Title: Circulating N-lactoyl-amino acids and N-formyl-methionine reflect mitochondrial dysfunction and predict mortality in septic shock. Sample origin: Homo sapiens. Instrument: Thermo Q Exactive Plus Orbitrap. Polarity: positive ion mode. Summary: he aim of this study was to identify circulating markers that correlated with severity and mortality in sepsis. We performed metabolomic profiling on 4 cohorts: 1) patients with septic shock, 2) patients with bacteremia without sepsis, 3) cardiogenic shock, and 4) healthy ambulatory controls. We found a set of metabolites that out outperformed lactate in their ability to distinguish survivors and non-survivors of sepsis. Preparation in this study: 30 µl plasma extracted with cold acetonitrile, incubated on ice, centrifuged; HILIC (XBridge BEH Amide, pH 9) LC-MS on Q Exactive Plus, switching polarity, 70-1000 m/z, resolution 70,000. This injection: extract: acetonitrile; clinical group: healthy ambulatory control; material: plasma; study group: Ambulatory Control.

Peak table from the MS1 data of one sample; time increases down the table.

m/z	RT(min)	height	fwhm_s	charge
130.159	2.24	3.6e5	16	-
527.379	2.24	2.1e5	29	-
520.287	2.24	1.6e5	16	-
538.386	2.24	1.5e5	13	-
502.332	2.24	1.2e5	23	-
509.344	2.24	1.2e5	23	-
658.286	2.24	1.2e5	18	-
524.329	2.24	1.1e5	26	-
386.144	2.24	8.5e4	28	-
230.175	2.24	6.6e4	19	-
364.247	2.24	4.7e4	19	-
328.248	2.26	1.0e6	28	-
496.370	2.26	3.8e5	18	1
520.372	2.26	2.7e5	22	-
496.399	2.26	1.7e5	24	-
524.404	2.26	1.5e5	14	-
522.388	2.26	1.4e5	18	-
341.252	2.26	1.2e5	22	-
520.403	2.26	1.1e5	17	-
154.063	2.26	8.9e4	12	-
212.165	2.26	8.0e4	21	-
131.091	2.26	5.3e4	25	-
124.997	2.26	3.4e4	23	-
164.074	2.28	1.3e5	16	-
178.035	2.28	5.9e4	48	-
110.060	2.28	4.2e4	6	-
108.044	2.28	3.9e4	17	-
177.066	2.30	1.9e5	16	-
512.361	2.30	9.9e4	25	-
199.180	2.30	8.7e4	37	-
511.394	2.30	7.7e4	22	-
977.654	2.30	7.3e4	16	-
392.288	2.30	6.9e4	23	-
339.236	2.30	6.5e4	24	-
131.162	2.30	4.1e4	11	-
110.295	2.30	3.0e4	6	-
580.409	2.31	4.2e5	12	1
329.252	2.31	2.4e5	27	1
603.396	2.31	1.2e5	5	-
92.037	2.31	9.7e4	30	-
354.155	2.31	8.1e4	19	-
503.326	2.31	7.2e4	13	-
564.306	2.31	7.2e4	31	-
410.291	2.31	6.5e4	20	-
530.321	2.31	6.3e4	12	-
170.100	2.31	5.8e4	18	-
71.073	2.31	5.6e4	13	-
520.734	2.31	5.6e4	6	-
71.072	2.31	5.4e4	17	-
110.183	2.31	4.8e4	19	-
561.316	2.31	4.3e4	12	-
101.079	2.31	3.7e4	11	-
104.108	2.31	3.5e4	13	-
508.376	2.33	6.8e5	24	1
508.340	2.33	3.8e5	25	-
438.297	2.33	2.4e5	24	-
124.083	2.33	2.2e5	25	-
478.329	2.33	2.1e5	28	-
528.308	2.33	1.4e5	22	-
989.656	2.33	1.2e5	10	1
130.083	2.33	1.1e5	28	-
318.254	2.33	1.0e5	25	-
495.964	2.33	9.2e4	15	-
127.087	2.33	8.8e4	16	-
71.072	2.33	7.8e4	11	-
124.334	2.33	7.5e4	20	-
327.008	2.33	5.3e4	51	-
127.030	2.33	5.2e4	23	-
136.039	2.35	6.5e5	12	1
558.295	2.35	5.0e5	17	1
154.050	2.35	2.7e5	13	-
86.096	2.35	2.4e5	26	-
552.378	2.35	9.1e4	15	-
532.338	2.35	8.9e4	18	-
963.639	2.35	6.8e4	18	-
243.134	2.35	6.5e4	35	-
110.184	2.35	5.6e4	5	-
399.346	2.35	4.9e4	12	-
414.321	2.35	4.9e4	12	-
157.076	2.35	4.5e4	14	-
201.139	2.35	4.0e4	10	-
130.333	2.35	3.6e4	14	-
101.035	2.35	3.2e4	14	-
526.292	2.37	6.5e5	22	1
469.312	2.37	5.9e5	24	-
104.107	2.37	5.2e5	27	-
183.113	2.37	3.5e5	13	1
175.048	2.37	2.8e5	13	-
338.232	2.37	2.5e5	26	-
151.061	2.37	1.2e5	7	-
241.093	2.37	8.8e4	11	-
536.299	2.37	8.4e4	5	-
973.624	2.37	6.6e4	15	1
168.113	2.37	6.6e4	11	-
600.325	2.37	5.9e4	10	-
997.622	2.37	5.7e4	13	-
900.800	2.37	5.1e4	7	-
124.076	2.37	4.4e4	13	-
506.325	2.37	4.3e4	7	-
213.160	2.37	4.0e4	49	-
172.097	2.40	5.5e4	41	-
279.102	2.40	5.4e4	8	-
152.071	2.40	5.0e4	52	-
440.277	2.40	4.0e4	7	-
218.150	2.40	3.9e4	11	-
83.060	2.42	1.7e5	54	-
777.987	2.42	6.7e4	8	2
259.176	2.42	6.0e4	13	-
600.282	2.42	5.1e4	26	-
329.005	2.42	4.9e4	7	-
285.123	2.42	4.2e4	6	-
163.123	2.42	4.0e4	11	-
902.813	2.42	3.6e4	7	-
132.102	2.44	1.1e6	10	1
160.097	2.44	5.3e5	10	1
483.364	2.44	3.6e5	24	1
540.365	2.44	2.8e5	22	1
516.307	2.44	2.4e5	12	1
504.307	2.44	2.0e5	11	1
104.992	2.44	1.4e5	15	-
279.170	2.44	1.2e5	17	-
470.315	2.44	1.1e5	21	-
388.306	2.44	1.0e5	27	-
540.305	2.44	8.8e4	12	-
134.081	2.44	8.2e4	7	-
274.183	2.44	7.8e4	21	-
337.128	2.44	7.3e4	18	-
172.072	2.44	7.0e4	86	-
538.349	2.44	6.3e4	17	-
766.489	2.44	5.5e4	8	-
148.097	2.44	5.2e4	11	-
809.587	2.44	5.1e4	7	-
251.077	2.44	4.9e4	9	-
235.173	2.44	4.8e4	9	-
137.046	2.44	4.7e4	5	-
147.076	2.44	4.5e4	10	-
106.086	2.44	4.4e4	5	-
187.126	2.44	4.1e4	66	-
112.051	2.44	3.8e4	7	-
218.175	2.44	3.7e4	10	-
191.082	2.44	3.5e4	9	-
88.022	2.44	3.3e4	37	-
154.086	2.44	3.3e4	44	-
302.233	2.46	1.1e6	20	1
480.309	2.46	9.8e5	24	1
454.293	2.46	8.3e5	26	1
317.252	2.46	7.1e5	30	-
386.290	2.46	2.7e5	20	1
490.291	2.46	2.4e5	14	-
416.316	2.46	1.6e5	18	1
129.066	2.46	1.5e5	9	-
476.276	2.46	1.5e5	21	1
384.274	2.46	1.5e5	20	1
524.275	2.46	1.0e5	9	1
412.305	2.46	9.5e4	23	-
514.192	2.46	8.9e4	21	-
336.216	2.46	7.0e4	20	-
315.134	2.46	6.8e4	43	-
168.066	2.46	6.7e4	8	-
145.097	2.46	6.0e4	8	-
603.299	2.46	6.0e4	10	-
532.281	2.46	5.7e4	7	-
162.055	2.46	5.3e4	7	-
576.280	2.46	5.2e4	5	-
562.348	2.46	5.1e4	17	-
582.246	2.46	4.6e4	15	-
95.024	2.46	4.2e4	10	-
138.066	2.46	4.1e4	10	-
777.694	2.46	3.8e4	14	-
876.798	2.46	3.5e4	7	-
312.217	2.48	1.0e6	21	1
500.276	2.48	2.7e5	19	-
109.032	2.48	1.1e5	6	-
129.102	2.48	5.6e4	14	-
318.181	2.48	5.4e4	28	-
280.264	2.48	3.0e4	16	-
506.264	2.50	7.2e4	11	-
182.079	2.52	5.8e4	10	-
516.249	2.52	4.3e4	9	-
96.044	2.54	5.9e5	12	1
522.257	2.54	4.5e4	11	-
172.040	2.56	5.6e5	4	1
167.079	2.56	8.5e4	9	-
218.007	2.56	3.2e4	17	-
498.257	2.56	3.0e4	10	-
175.087	2.58	1.5e5	39	-
140.068	2.58	8.7e4	18	-
265.116	2.58	5.9e4	41	-
330.228	2.58	5.2e4	27	1
343.115	2.58	4.8e4	17	-
111.020	2.58	4.7e4	11	-
283.140	2.58	4.6e4	14	-
156.042	2.58	3.8e4	17	-
382.259	2.58	2.9e4	32	-
102.066	2.61	3.1e5	13	-
208.154	2.61	5.0e4	13	-
375.098	2.61	3.8e4	22	-
264.009	2.61	3.3e4	14	-
188.014	2.63	8.5e4	10	-
191.017	2.63	7.7e4	10	-
234.043	2.63	5.7e4	13	-
414.300	2.65	7.4e4	36	-
123.941	2.65	6.7e4	36	-
301.221	2.65	6.7e4	22	-
113.071	2.65	5.9e4	25	-
550.291	2.65	4.3e4	25	-
90.037	2.65	3.7e4	13	-
86.060	2.67	4.1e5	14	1
150.058	2.67	3.8e5	13	-
208.112	2.67	6.4e4	11	-
535.320	2.67	4.8e4	33	-
105.037	2.67	3.5e4	15	-
221.065	2.67	3.4e4	10	-
238.141	2.67	3.3e4	19	-
116.071	2.69	7.9e5	14	1
167.093	2.69	9.2e4	15	1
98.060	2.69	6.2e4	14	-
199.083	2.69	4.2e4	13	-
78.956	2.69	3.0e4	36	-
321.133	2.73	1.3e5	25	1
267.078	2.73	7.8e4	11	-
291.252	2.73	6.0e4	18	-
361.126	2.73	4.4e4	15	-
534.317	2.75	1.8e5	32	-
144.928	2.75	1.3e5	34	-
245.096	2.75	6.0e4	11	-
198.149	2.75	3.5e4	22	-
85.028	2.78	8.9e4	11	-
142.061	2.78	6.4e4	14	-
102.055	2.80	5.9e5	10	1
146.081	2.80	3.5e5	11	1
128.082	2.80	2.4e5	10	-
204.134	2.80	8.0e4	11	-
235.119	2.80	7.8e4	13	-
234.085	2.80	4.8e4	11	-
97.076	2.80	4.0e4	48	-
303.056	2.80	3.2e4	13	-
153.058	2.80	3.0e4	10	-
140.143	2.80	2.9e4	17	-
154.098	2.84	1.5e5	13	1
212.103	2.84	4.5e4	13	-
127.050	2.84	3.3e4	13	-
189.056	2.84	3.1e4	11	-
512.335	2.86	8.7e5	28	1
118.086	2.86	6.7e5	29	-
140.082	2.86	4.2e5	13	1
300.217	2.86	3.3e5	23	-
132.987	2.86	3.2e5	14	-
135.997	2.86	2.6e5	14	-
358.259	2.86	2.2e5	32	1
360.274	2.86	1.1e5	24	1
271.165	2.86	1.0e5	29	-
137.046	2.86	1.0e5	13	-
85.028	2.86	9.4e4	5	-
472.303	2.86	8.7e4	32	-
167.074	2.86	7.1e4	9	-
290.230	2.86	6.4e4	18	-
285.071	2.86	6.2e4	18	-
174.055	2.86	4.6e4	18	-
199.108	2.86	4.3e4	15	-
148.961	2.86	3.8e4	11	-
498.319	2.86	3.6e4	15	-
536.336	2.86	3.6e4	22	1
307.053	2.86	3.3e4	19	-
247.108	2.86	3.3e4	28	-
229.144	2.86	3.2e4	18	-
198.062	2.86	3.2e4	13	-
248.168	2.86	3.1e4	22	-
107.967	2.88	2.5e5	34	-
494.285	2.88	3.6e4	32	-
165.926	2.88	2.9e4	24	-
100.039	2.90	3.5e4	23	-
314.171	2.92	4.8e4	14	-
281.105	2.99	9.8e5	14	1
166.072	2.99	1.8e5	11	-
245.186	2.99	1.5e5	23	-
479.229	2.99	1.4e5	24	1
143.082	2.99	9.4e4	18	-
173.078	2.99	7.0e4	10	-
156.015	2.99	5.2e4	11	-
218.093	2.99	5.0e4	49	-
356.243	2.99	4.6e4	18	-
188.054	2.99	4.1e4	11	-
339.158	2.99	3.8e4	13	-
512.190	2.99	3.8e4	15	-
224.125	2.99	3.5e4	10	-
197.001	2.99	3.5e4	25	-
162.058	2.99	3.1e4	23	-
187.108	2.99	2.9e4	11	-
118.086	3.01	7.1e5	11	-
305.086	3.01	5.6e5	9	1
151.062	3.01	5.2e5	10	1
122.081	3.01	4.5e5	20	-
308.085	3.01	3.1e5	9	1
321.060	3.01	2.1e5	11	1
154.061	3.01	2.1e5	10	-
341.157	3.01	2.0e5	9	1
324.059	3.01	1.8e5	9	1
450.321	3.01	1.6e5	34	1
136.062	3.01	1.6e5	13	-
286.104	3.01	1.6e5	11	1
432.311	3.01	1.2e5	36	1
359.124	3.01	1.1e5	39	1
224.029	3.01	1.1e5	19	-
317.056	3.01	7.1e4	61	-
193.097	3.01	6.9e4	10	-
293.147	3.01	5.8e4	25	-
386.124	3.01	5.2e4	41	-
141.139	3.01	4.8e4	11	-
582.245	3.01	4.3e4	19	-
312.126	3.01	4.1e4	11	-
605.237	3.01	4.0e4	17	1
289.071	3.01	3.5e4	39	-
162.907	3.01	3.5e4	28	-
185.092	3.01	3.4e4	13	-
303.087	3.01	3.3e4	15	-
484.289	3.01	3.1e4	11	-
128.954	3.03	3.6e5	29	-
145.076	3.03	1.2e5	16	-
200.997	3.03	8.6e4	28	-
288.088	3.03	5.0e4	25	-
246.108	3.03	3.9e4	10	-
321.976	3.03	3.9e4	10	-
227.029	3.03	3.3e4	9	-
140.959	3.03	3.1e4	18	-
174.998	3.05	3.2e5	15	-
146.060	3.05	1.2e5	5	-
208.133	3.05	9.5e4	8	-
151.075	3.05	6.0e4	11	-
190.972	3.05	5.5e4	13	-
144.987	3.05	4.4e4	11	-
118.065	3.07	1.2e5	6	-
334.155	3.07	3.3e4	6	-
285.100	3.09	2.7e5	7	-
87.055	3.09	4.4e4	46	-
269.126	3.11	8.1e5	7	1
235.108	3.11	5.3e5	7	1
114.091	3.11	4.7e5	4	-
174.103	3.11	4.5e5	7	1
181.010	3.11	3.7e5	5	-
200.054	3.11	2.4e5	5	-
199.001	3.11	2.4e5	29	-
104.992	3.11	2.3e5	21	-
308.185	3.11	1.3e5	19	1
160.025	3.11	1.2e5	5	-
218.081	3.11	8.9e4	6	-
230.140	3.11	6.5e4	67	-
155.070	3.11	4.6e4	24	-
257.090	3.11	4.5e4	5	-
306.193	3.11	4.1e4	6	-
202.992	3.11	3.0e4	6	-
182.104	3.13	4.3e5	5	-
583.255	3.13	4.3e5	27	-
202.086	3.13	2.0e5	25	1
188.176	3.13	1.2e5	54	-
289.041	3.13	1.0e5	8	-
327.015	3.13	8.9e4	5	-
105.034	3.13	8.1e4	20	-
180.066	3.13	7.8e4	20	-
233.092	3.13	6.8e4	6	-
581.239	3.13	6.7e4	16	-
181.061	3.13	5.7e4	10	-
116.082	3.13	3.8e4	42	-
273.084	3.15	4.3e5	4	-
325.017	3.15	3.8e5	6	-
146.060	3.15	3.4e5	8	1
248.142	3.15	2.5e5	10	-
190.050	3.15	2.4e5	24	-
481.068	3.15	2.2e5	4	-
125.071	3.15	2.2e5	28	-
144.081	3.15	1.8e5	10	-
99.055	3.15	1.5e5	54	-
195.099	3.15	1.3e5	6	-
267.009	3.15	1.0e5	7	-
404.957	3.15	8.3e4	5	-
119.035	3.15	6.8e4	5	-
80.948	3.17	6.0e5	13	-
257.113	3.17	4.1e5	6	-
267.059	3.17	3.6e5	5	-
82.945	3.17	2.9e5	7	-
251.102	3.17	2.7e5	7	-
96.922	3.17	2.4e5	6	-
130.065	3.17	1.8e5	8	-
256.300	3.17	1.7e5	102	-
382.975	3.17	1.3e5	6	-
337.142	3.17	1.2e5	5	-
478.197	3.17	8.8e4	8	-
138.906	3.17	8.5e4	5	-
98.919	3.17	8.1e4	5	-
346.999	3.17	7.9e4	6	-
223.097	3.17	6.9e4	6	-
98.071	3.17	5.6e4	48	-
402.284	3.17	5.5e4	5	-
360.203	3.19	1.1e6	6	1
118.065	3.19	2.4e5	8	-
85.028	3.19	1.0e5	7	-
184.064	3.19	9.0e4	5	-
114.075	3.21	1.1e6	8	-
114.058	3.21	1.0e6	12	-
114.056	3.21	1.0e6	5	-
